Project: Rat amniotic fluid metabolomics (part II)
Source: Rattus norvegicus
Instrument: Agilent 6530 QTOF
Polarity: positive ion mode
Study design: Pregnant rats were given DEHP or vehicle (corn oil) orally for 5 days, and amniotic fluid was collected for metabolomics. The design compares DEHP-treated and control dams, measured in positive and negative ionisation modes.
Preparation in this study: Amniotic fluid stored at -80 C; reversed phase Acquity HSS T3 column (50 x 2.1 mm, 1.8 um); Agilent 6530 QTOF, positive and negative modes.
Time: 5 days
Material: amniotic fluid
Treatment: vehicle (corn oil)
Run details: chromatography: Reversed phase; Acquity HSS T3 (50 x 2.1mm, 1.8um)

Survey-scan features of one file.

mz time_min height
198.127 22.70 6.1e3
327.225 22.70 4.6e3
652.622 22.70 3.3e3
653.444 22.70 3.0e3
502.336 22.70 2.6e3
669.433 22.70 2.1e3
443.315 22.70 2.0e3
160.101 22.71 1.0e4
339.166 22.71 9.5e3
183.620 22.71 6.9e3
455.315 22.71 6.6e3
599.431 22.71 3.6e3
345.232 22.71 3.4e3
433.327 22.71 3.3e3
180.615 22.71 7.0e3
497.348 22.71 4.6e3
550.387 22.71 3.2e3
333.251 22.71 3.2e3
181.122 22.71 3.0e3
465.324 22.71 2.3e3
572.373 22.72 2.3e3
97.973 22.72 1.9e3
265.148 22.73 2.1e3
429.300 22.74 9.9e3
278.180 22.74 5.4e3
209.114 22.74 3.2e3
319.682 22.74 2.8e3
592.382 22.74 2.7e3
220.645 22.74 2.2e3
489.349 22.74 2.0e3
504.332 22.75 4.0e3
526.344 22.75 3.5e3
504.826 22.75 2.6e3
570.368 22.75 2.3e3
505.334 22.75 2.2e3
117.955 22.75 2.0e3
721.508 22.76 9.7e3
546.399 22.76 8.1e3
765.533 22.76 6.4e3
438.289 22.76 5.6e3
416.274 22.76 4.5e3
188.918 22.76 3.9e3
447.261 22.76 3.9e3
809.560 22.76 3.7e3
482.816 22.76 2.5e3
491.303 22.76 2.4e3
489.342 22.76 2.3e3
853.586 22.76 2.3e3
359.757 22.76 1.9e3
152.947 22.76 3.3e3
234.153 22.76 2.6e3
607.374 22.76 2.3e3
431.382 22.77 8.8e3
424.284 22.77 7.5e3
214.140 22.77 5.7e3
281.183 22.77 2.9e3
97.968 22.77 2.0e3
185.109 22.78 9.3e3
466.330 22.78 8.1e3
252.642 22.78 6.7e3
387.185 22.78 6.4e3
127.973 22.78 6.2e3
186.118 22.78 5.1e3
359.261 22.78 3.6e3
253.148 22.78 3.0e3
360.315 22.78 2.9e3
488.316 22.78 2.6e3
267.165 22.78 2.2e3
212.640 22.78 2.1e3
103.962 22.78 1.9e3
214.918 22.79 4.6e3
479.350 22.79 3.8e3
227.144 22.79 3.1e3
353.260 22.79 2.9e3
220.647 22.79 2.4e3
688.546 22.79 2.0e3
112.987 22.79 1.9e3
385.240 22.80 8.4e3
167.064 22.80 4.9e3
439.319 22.80 4.6e3
182.976 22.80 4.2e3
405.301 22.81 1.1e4
214.143 22.81 4.4e3
333.264 22.81 2.5e3
855.726 22.81 2.2e3
673.579 22.81 2.2e3
305.249 22.81 6.9e3
503.371 22.81 6.3e3
687.324 22.81 5.0e3
399.218 22.82 9.5e3
393.222 22.82 8.5e3
703.538 22.82 5.6e3
387.260 22.82 5.4e3
321.245 22.82 4.3e3
383.219 22.82 4.0e3
148.101 22.82 3.5e3
416.225 22.82 3.3e3
411.250 22.82 3.0e3
382.229 22.82 2.4e3
576.442 22.82 2.4e3
468.339 22.82 2.4e3
401.245 22.82 2.3e3
358.190 22.82 2.3e3
688.335 22.82 2.3e3
563.419 22.82 2.2e3
616.418 22.82 2.0e3
725.520 22.82 1.9e3
546.367 22.82 1.9e3
491.371 22.83 1.1e4
189.128 22.83 9.8e3
363.184 22.83 9.2e3
327.222 22.83 8.8e3
352.198 22.83 8.5e3
732.482 22.83 7.4e3
355.206 22.83 7.3e3
340.215 22.83 5.1e3
299.189 22.83 4.4e3
357.185 22.83 4.3e3
757.546 22.83 4.1e3
313.169 22.83 4.0e3
601.449 22.83 3.9e3
374.727 22.83 3.4e3
425.157 22.83 3.2e3
406.181 22.83 3.1e3
457.330 22.83 3.0e3
641.442 22.83 2.6e3
489.348 22.83 2.5e3
356.191 22.84 1.2e4
424.284 22.84 1.2e4
522.384 22.84 1.2e4
242.211 22.84 1.0e4
294.169 22.84 9.3e3
523.375 22.84 7.2e3
334.309 22.84 6.9e3
686.529 22.84 6.4e3
678.473 22.84 6.0e3
538.379 22.84 5.9e3
524.373 22.84 4.4e3
81.019 22.84 3.7e3
312.149 22.84 3.6e3
626.447 22.84 3.4e3
700.454 22.84 3.0e3
189.633 22.84 3.0e3
226.181 22.84 2.7e3
647.455 22.84 2.7e3
133.576 22.84 2.6e3
603.443 22.84 2.3e3
919.637 22.84 2.3e3
688.525 22.84 2.0e3
331.263 22.85 7.7e3
375.230 22.85 7.0e3
529.343 22.85 5.9e3
387.185 22.85 4.8e3
510.383 22.85 3.5e3
540.370 22.85 2.2e3
197.592 22.86 3.1e3
407.256 22.86 3.0e3
420.250 22.86 2.1e3
417.362 22.86 2.1e3
481.352 22.86 1.9e3
356.291 22.86 9.6e3
357.290 22.86 2.9e3
621.405 22.86 2.3e3
555.372 22.87 2.5e3
345.212 22.88 8.7e3
307.269 22.88 6.3e3
489.329 22.88 4.9e3
173.108 22.88 3.8e3
193.627 22.88 2.4e3
573.149 22.88 2.3e3
445.798 22.89 2.4e3
155.128 22.89 1.9e3
779.550 22.90 6.5e3
539.394 22.90 6.0e3
423.297 22.90 6.0e3
823.575 22.90 4.4e3
401.265 22.90 4.2e3
467.319 22.90 4.1e3
327.228 22.91 1.1e4
735.523 22.91 9.9e3
364.213 22.91 9.2e3
181.622 22.91 8.6e3
577.446 22.91 5.3e3
161.109 22.91 4.3e3
71.086 22.91 3.8e3
451.164 22.91 3.2e3
210.598 22.91 3.0e3
317.248 22.91 1.1e4
174.632 22.91 1.1e4
472.369 22.91 8.1e3
178.102 22.91 7.7e3
57.070 22.91 6.0e3
384.211 22.91 4.7e3
394.266 22.91 4.5e3
630.512 22.91 4.1e3
161.607 22.91 3.9e3
405.240 22.91 3.8e3
348.268 22.91 3.2e3
507.365 22.91 3.0e3
346.259 22.91 2.4e3
429.325 22.91 2.1e3
650.481 22.91 1.9e3
199.135 22.92 4.1e3
195.145 22.92 3.9e3
214.986 22.93 2.6e3
349.272 22.94 8.8e3
392.194 22.94 2.4e3
653.481 22.94 2.3e3
142.030 22.94 1.9e3
293.248 22.95 8.9e3
166.101 22.95 7.8e3
167.064 22.95 4.5e3
310.212 22.95 3.0e3
355.236 22.95 2.9e3
359.267 22.95 2.3e3
412.241 22.95 2.2e3
592.488 22.95 2.0e3
175.130 22.96 2.0e3
879.737 22.96 5.7e3
465.371 22.96 4.5e3
421.310 22.96 2.3e3
191.021 22.96 2.0e3
902.729 22.97 4.1e3
193.126 22.98 8.5e3
687.548 22.98 4.5e3
305.019 22.98 2.5e3
161.972 22.98 1.9e3
379.285 22.99 6.1e3
267.267 22.99 5.6e3
929.752 22.99 2.7e3
156.985 22.99 2.7e3
880.742 22.99 2.6e3
441.337 22.99 2.5e3
469.345 22.99 2.0e3
350.241 23.00 1.0e4
175.623 23.00 4.1e3
410.243 23.00 4.0e3
368.214 23.00 3.4e3
360.321 23.01 5.2e3
606.398 23.01 2.8e3
420.280 23.01 2.2e3
203.052 23.01 2.0e3
347.229 23.01 8.0e3
187.640 23.01 6.1e3
540.355 23.01 4.8e3
562.371 23.01 4.1e3
584.383 23.01 3.1e3
374.283 23.01 3.0e3
174.116 23.01 2.7e3
337.108 23.01 2.0e3
174.618 23.02 1.2e4
154.102 23.02 1.1e4
518.344 23.02 4.3e3
347.289 23.03 7.0e3
496.333 23.03 4.4e3
100.962 23.03 2.8e3
527.318 23.03 2.2e3
182.973 23.04 4.3e3
452.303 23.04 3.6e3
474.320 23.04 3.4e3
112.987 23.04 2.8e3
305.247 23.04 2.2e3
457.328 23.05 2.1e3
97.975 23.05 2.0e3
328.285 23.06 6.0e3
463.354 23.06 4.4e3
439.317 23.06 4.0e3
364.254 23.06 3.8e3
397.239 23.06 9.0e3
361.296 23.06 7.8e3
243.091 23.06 4.2e3
661.470 23.06 3.5e3
617.455 23.06 2.7e3
464.364 23.06 2.7e3
346.305 23.06 2.4e3
705.512 23.06 2.1e3
381.224 23.07 1.1e4
311.237 23.07 8.0e3
427.223 23.07 6.3e3
386.250 23.07 3.9e3
483.344 23.07 3.8e3
74.097 23.07 3.3e3
199.125 23.07 3.0e3
256.089 23.07 2.9e3
533.364 23.07 2.2e3
391.285 23.08 1.2e4
144.974 23.08 4.3e3
803.542 23.08 3.5e3
437.344 23.08 2.9e3
256.144 23.08 2.7e3
485.376 23.08 2.5e3
573.435 23.08 2.5e3
529.405 23.08 2.3e3
441.353 23.09 2.5e3
358.304 23.10 3.2e3
497.365 23.11 9.3e3
336.290 23.11 6.4e3
403.218 23.11 5.8e3
637.453 23.11 5.5e3
269.226 23.11 5.1e3
231.090 23.11 4.7e3
244.089 23.11 4.6e3
235.169 23.11 4.6e3
453.336 23.11 3.6e3
211.933 23.11 2.7e3
359.764 23.11 2.0e3
436.342 23.11 9.8e3
181.112 23.11 7.2e3
340.230 23.11 3.6e3
357.226 23.11 3.0e3
221.150 23.11 2.5e3
256.227 23.11 2.3e3
137.132 23.11 2.0e3
128.980 23.13 2.0e3
373.243 23.14 2.7e3
314.237 23.15 1.1e4
317.247 23.15 3.6e3
245.222 23.15 1.9e3
203.143 23.16 6.5e3
453.334 23.16 5.2e3
182.971 23.16 4.0e3
411.247 23.16 2.4e3
369.233 23.17 1.1e4
334.309 23.17 9.2e3
691.460 23.17 7.1e3
312.326 23.17 6.8e3
465.369 23.17 6.3e3
355.252 23.17 4.9e3
380.227 23.17 4.6e3
439.284 23.17 4.4e3
224.607 23.17 3.2e3
380.299 23.17 2.7e3
409.244 23.17 2.5e3
398.248 23.17 2.3e3
381.300 23.17 2.3e3
971.810 23.17 2.2e3
435.214 23.17 2.0e3
629.481 23.18 1.1e4
427.250 23.18 8.5e3
367.315 23.18 6.4e3
391.215 23.18 6.3e3
647.451 23.18 5.5e3
162.117 23.18 5.0e3
390.335 23.18 4.8e3
444.254 23.18 4.4e3
434.212 23.18 4.2e3
327.219 23.18 3.6e3
211.607 23.18 3.4e3
681.426 23.18 3.2e3
855.733 23.18 3.2e3
501.385 23.18 2.5e3
448.275 23.18 2.5e3
307.259 23.18 2.4e3
440.185 23.18 2.3e3
343.739 23.18 2.2e3
386.225 23.18 2.0e3
454.336 23.19 2.0e3
682.517 23.19 2.0e3
901.726 23.20 6.6e3
169.988 23.20 5.5e3
849.696 23.20 4.8e3
880.747 23.20 2.3e3
205.987 23.20 2.3e3
464.326 23.20 2.2e3
409.328 23.21 2.2e3
112.005 23.21 2.0e3
680.531 23.22 4.0e3
311.108 23.22 3.4e3
494.228 23.22 2.4e3
623.216 23.22 2.4e3
621.213 23.22 2.2e3
660.559 23.22 7.9e3
583.755 23.22 7.9e3
678.532 23.22 7.7e3
867.372 23.22 6.3e3
342.125 23.22 6.1e3
285.124 23.22 5.6e3
321.122 23.22 5.3e3
306.098 23.22 4.3e3
614.773 23.22 3.8e3
283.110 23.22 3.3e3
369.143 23.22 2.8e3
284.116 23.22 2.7e3
307.107 23.22 2.7e3
635.249 23.22 2.6e3
683.240 23.22 2.5e3
492.218 23.22 2.0e3
299.139 23.23 1.1e4
707.328 23.23 8.7e3
721.308 23.23 8.3e3
413.170 23.23 7.8e3
315.135 23.23 6.3e3
643.433 23.23 4.9e3
659.274 23.23 4.4e3
419.291 23.23 4.0e3
631.276 23.23 3.9e3
960.549 23.23 3.9e3
511.298 23.23 3.6e3
351.133 23.23 3.4e3
644.445 23.23 3.3e3
